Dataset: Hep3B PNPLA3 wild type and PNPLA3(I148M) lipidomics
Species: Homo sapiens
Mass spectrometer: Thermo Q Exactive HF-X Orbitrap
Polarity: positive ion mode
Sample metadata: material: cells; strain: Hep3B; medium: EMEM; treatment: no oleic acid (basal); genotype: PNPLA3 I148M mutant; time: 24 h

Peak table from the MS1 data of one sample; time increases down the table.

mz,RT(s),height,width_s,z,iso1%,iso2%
970.879,1287,2.6e6,16,1,72,41
271.151,1287,1.2e6,17,-,-,-
1742.621,1287,1.1e6,4,1,58,-
900.677,1287,6.9e5,4,-,-,-
593.550,1288,4.3e6,5,1,42,11
922.842,1288,3.0e6,4,1,65,-
874.322,1288,7.1e5,4,-,-,-
1061.927,1288,6.3e5,6,-,-,-
381.351,1288,6.3e5,4,-,-,-
1329.220,1288,5.7e5,9,1,83,-
565.518,1289,2.9e6,5,1,43,-
887.746,1289,2.7e6,4,1,64,25
1265.188,1289,2.1e6,4,1,102,-
851.788,1289,1.1e6,23,-,-,-
756.665,1289,7.2e5,4,-,-,-
1503.400,1289,6.9e5,4,-,-,-
571.461,1289,5.2e5,18,-,-,-
654.618,1290,4.8e6,4,1,46,13
980.863,1290,4.4e6,5,1,77,-
810.791,1290,1.5e6,4,-,-,-
1928.793,1290,1.5e6,4,-,-,-
876.801,1290,1.5e6,148,-,-,-
1317.219,1290,1.2e6,5,1,75,58
702.538,1290,9.8e5,223,-,-,-
996.894,1290,9.0e5,12,1,97,-
256.263,1290,8.5e5,27,-,-,-
468.389,1290,7.8e5,20,-,-,-
371.315,1290,5.0e5,15,-,-,-
1080.949,1290,4.6e5,11,-,-,-
1593.447,1291,1.2e6,6,1,117,62
1386.203,1291,1.0e6,4,1,110,-
988.836,1291,6.1e5,14,-,-,-
203.179,1291,5.7e5,7,-,-,-
765.594,1292,2.6e6,6,1,59,-
727.638,1292,2.5e6,5,1,45,-
257.226,1292,2.0e6,5,1,22,-
243.211,1292,1.9e6,5,-,-,-
215.179,1292,1.8e6,4,-,-,-
800.690,1292,1.5e6,5,1,68,-
632.634,1292,1.3e6,5,1,37,-
259.242,1292,1.3e6,6,-,-,-
247.242,1292,1.0e6,5,-,-,-
229.195,1292,9.3e5,5,-,-,-
1407.266,1292,9.0e5,4,1,105,80
233.226,1292,8.4e5,5,-,-,-
273.257,1292,8.3e5,6,-,-,-
217.195,1292,8.1e5,4,-,-,-
219.210,1292,6.9e5,5,-,-,-
367.285,1292,5.9e5,4,-,-,-
261.257,1292,4.6e5,4,-,-,-
963.834,1293,4.4e6,6,1,62,21
1685.510,1293,1.6e6,5,1,128,76
1476.244,1293,1.6e6,5,1,130,66
979.807,1293,1.5e6,6,1,61,-
658.596,1293,1.5e6,224,-,-,-
1014.905,1293,1.3e6,5,1,80,-
287.273,1293,1.2e6,5,-,-,-
383.331,1293,9.6e5,7,-,-,-
916.906,1293,7.7e5,5,-,-,-
201.164,1293,7.3e5,5,-,-,-
246.242,1293,5.6e5,21,-,-,-
438.227,1293,4.6e5,14,-,-,-
659.597,1293,4.4e6,6,1,49,-
282.279,1293,1.4e6,27,-,-,-
713.655,1293,1.2e6,14,-,-,-
688.634,1293,6.9e5,20,-,-,-
228.196,1293,4.6e5,16,-,-,-
1659.495,1294,4.8e6,4,1,111,76
1498.313,1294,1.7e6,4,1,65,-
1873.707,1294,1.1e6,5,1,118,92
1001.905,1294,7.2e5,19,-,-,-
988.888,1295,6.0e6,5,1,70,25
953.793,1295,5.7e6,5,1,72,29
1847.694,1295,3.9e6,5,1,118,89
631.565,1295,2.2e6,5,1,38,-
666.600,1295,2.1e6,18,-,-,-
1634.483,1295,2.0e6,4,-,-,-
974.910,1295,1.9e6,6,1,72,-
1355.235,1295,1.2e6,5,1,119,-
663.639,1295,8.5e5,25,-,-,-
233.212,1295,8.1e5,6,-,-,-
549.487,1295,7.4e5,11,-,-,-
527.435,1295,7.3e5,10,-,-,-
674.619,1295,7.1e5,18,-,-,-
1060.926,1295,6.5e5,13,-,-,-
233.218,1295,6.5e5,5,-,-,-
204.098,1295,6.5e5,26,-,-,-
233.462,1295,6.2e5,6,-,-,-
384.347,1295,4.7e5,22,-,-,-
924.590,1296,1.0e6,5,-,-,-
540.447,1296,1.0e6,223,-,-,-
941.248,1296,9.7e5,5,-,-,-
670.631,1296,5.7e5,19,-,-,-
1821.678,1297,6.6e6,5,1,147,86
914.885,1297,2.2e6,6,-,-,-
967.879,1297,1.9e6,30,-,-,-
604.539,1297,1.1e6,4,-,-,-
384.325,1297,9.7e5,22,-,-,-
661.611,1297,8.9e5,7,-,-,-
848.770,1297,8.6e5,12,-,-,-
